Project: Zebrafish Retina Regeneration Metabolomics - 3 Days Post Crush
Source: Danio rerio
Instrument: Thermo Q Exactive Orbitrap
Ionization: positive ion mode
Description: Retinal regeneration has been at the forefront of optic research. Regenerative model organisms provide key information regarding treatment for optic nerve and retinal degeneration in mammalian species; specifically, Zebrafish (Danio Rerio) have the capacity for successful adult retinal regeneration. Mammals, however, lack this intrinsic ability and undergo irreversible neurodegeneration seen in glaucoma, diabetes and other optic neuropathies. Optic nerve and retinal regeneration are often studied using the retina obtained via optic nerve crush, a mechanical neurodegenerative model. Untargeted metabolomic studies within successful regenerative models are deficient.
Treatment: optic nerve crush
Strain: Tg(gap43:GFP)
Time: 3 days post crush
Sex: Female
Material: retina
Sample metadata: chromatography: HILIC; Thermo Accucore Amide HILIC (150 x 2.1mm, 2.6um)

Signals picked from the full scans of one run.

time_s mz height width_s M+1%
386 228.098 3.1e5 7 -
386 98.984 3.1e5 4 -
386 255.095 3.0e5 6 -
386 70.066 3.0e5 4 -
386 300.084 2.4e5 12 -
386 306.912 2.2e5 12 -
386 205.071 2.1e5 17 -
386 280.139 1.6e5 5 -
386 262.245 1.5e5 15 -
387 176.128 3.5e6 8 8
387 74.061 2.1e6 9 -
387 161.092 1.8e6 3 21
387 311.123 1.2e6 5 15
387 361.198 7.1e5 6 -
387 268.956 6.7e5 6 -
387 179.048 6.6e5 6 -
387 162.091 6.0e5 6 -
387 162.132 5.8e5 6 -
387 162.119 5.0e5 9 -
387 279.101 4.9e5 5 -
387 162.126 4.7e5 6 -
387 260.160 4.5e5 6 -
387 230.133 4.2e5 6 -
387 374.105 3.9e5 6 -
387 83.061 3.9e5 6 -
387 86.061 3.7e5 13 -
387 124.938 3.1e5 7 -
387 134.982 2.7e5 5 -
387 688.155 2.3e5 4 -
387 208.118 2.2e5 4 -
387 303.166 2.1e5 5 -
387 306.195 1.9e5 6 -
387 284.160 1.8e5 6 -
387 122.081 1.7e5 4 -
387 334.113 1.7e5 6 -
387 130.086 1.7e5 12 -
387 115.076 1.5e5 14 -
387 322.066 1.5e5 14 -
388 104.071 1.5e6 7 -
388 224.113 1.0e6 7 -
388 127.050 6.8e5 8 -
388 173.081 5.1e5 20 -
388 87.045 4.9e5 9 -
388 180.088 3.9e5 4 -
388 206.102 3.7e5 6 -
388 332.095 1.9e5 16 -
388 181.139 1.8e5 7 -
388 352.123 1.8e5 7 -
388 133.083 1.7e5 9 -
389 462.181 2.0e6 5 -
389 116.071 1.8e6 8 -
389 213.123 1.5e6 10 -
389 217.118 9.9e5 5 -
389 183.074 6.4e5 5 -
389 190.107 6.0e5 10 -
389 268.126 5.3e5 4 -
389 275.160 5.1e5 8 -
389 163.112 2.8e5 13 -
389 98.060 2.6e5 5 -
389 90.092 2.2e5 12 -
389 132.080 2.1e5 8 -
389 115.087 1.6e5 4 -
390 381.079 3.2e6 4 13
390 144.065 1.6e6 4 -
390 113.000 1.1e6 13 -
390 388.181 1.1e6 4 -
390 361.153 9.3e5 5 -
390 145.049 8.9e5 5 -
390 163.060 6.7e5 5 -
390 306.111 6.5e5 3 -
390 96.068 5.4e5 7 -
390 305.074 5.0e5 6 -
390 633.054 4.1e5 12 -
390 127.039 4.0e5 4 -
390 327.056 2.5e5 6 -
390 226.118 2.5e5 4 -
390 767.028 1.6e5 12 -
391 113.108 1.6e6 10 -
391 541.173 7.6e5 4 -
391 124.087 7.0e5 8 -
391 330.129 3.5e5 6 -
391 170.091 3.1e5 4 -
391 182.081 2.7e5 5 -
391 199.144 2.6e5 10 -
391 124.097 2.3e5 317 -
391 326.145 1.9e5 5 -
392 81.045 6.2e5 7 -
392 167.105 3.2e5 5 -
392 315.051 2.9e5 7 -
392 485.120 2.6e5 4 -
392 375.198 2.2e5 7 -
393 168.113 2.6e6 6 12
393 261.144 2.6e6 7 13
393 95.061 2.1e6 5 8
393 109.076 1.8e6 5 9
393 153.066 9.2e5 7 -
393 368.059 7.3e5 4 -
393 215.110 6.4e5 6 -
393 256.066 4.9e5 4 -
393 68.050 4.5e5 5 -
